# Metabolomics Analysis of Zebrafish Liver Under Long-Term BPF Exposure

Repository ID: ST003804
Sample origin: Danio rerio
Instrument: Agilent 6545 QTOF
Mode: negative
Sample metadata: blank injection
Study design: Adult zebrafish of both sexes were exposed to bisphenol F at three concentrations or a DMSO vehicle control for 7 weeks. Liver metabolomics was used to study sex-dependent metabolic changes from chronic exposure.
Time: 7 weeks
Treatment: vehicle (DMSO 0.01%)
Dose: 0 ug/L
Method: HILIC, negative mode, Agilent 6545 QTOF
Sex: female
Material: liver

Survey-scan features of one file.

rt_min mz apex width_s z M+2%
5.75 487.1 1.0e3 11 - -
5.75 390.1 8.2e2 10 - -
5.76 203.1 2.0e5 10 1 1
5.76 415.1 1.2e4 6 1 3
5.76 402.0 2.7e3 12 - -
5.76 414.1 2.3e3 7 - -
5.76 307.0 2.2e3 11 1 -
5.76 384.0 1.9e3 13 - -
5.76 171.0 1.4e3 10 - -
5.76 405.0 1.0e3 13 - -
5.78 104.0 6.7e3 63 - -
5.78 395.1 2.5e3 12 - -
5.78 431.2 1.7e3 9 1 -
5.80 385.0 7.4e3 14 1 10
5.80 463.0 1.1e3 14 - -
5.81 481.0 2.6e3 14 1 16
5.81 404.0 2.0e3 13 - -
5.81 377.0 1.3e3 13 1 -
5.81 559.0 1.2e3 13 - -
5.83 210.0 2.0e3 9 - -
5.86 166.1 8.9e2 23 - -
5.88 245.0 1.2e4 7 1 -
5.90 248.1 1.3e3 8 - -
5.91 784.1 1.2e3 8 1 -
5.93 360.0 1.5e3 8 - -
5.93 367.1 7.9e2 8 - -
5.95 361.0 7.3e3 8 1 7
5.95 89.0 5.2e3 9 - -
5.95 179.1 4.3e3 12 - -
5.95 336.9 2.2e3 11 - -
5.95 71.0 1.5e3 25 - -
5.95 101.0 1.3e3 13 - -
5.95 161.0 1.3e3 20 - -
5.95 113.0 1.2e3 11 - -
5.95 439.0 9.6e2 8 - -
5.96 232.9 1.6e3 17 - -
5.96 209.0 1.4e3 57 - -
5.96 474.8 8.5e2 8 1 -
5.96 310.9 8.3e2 10 - -
5.98 91.0 1.9e3 19 - -
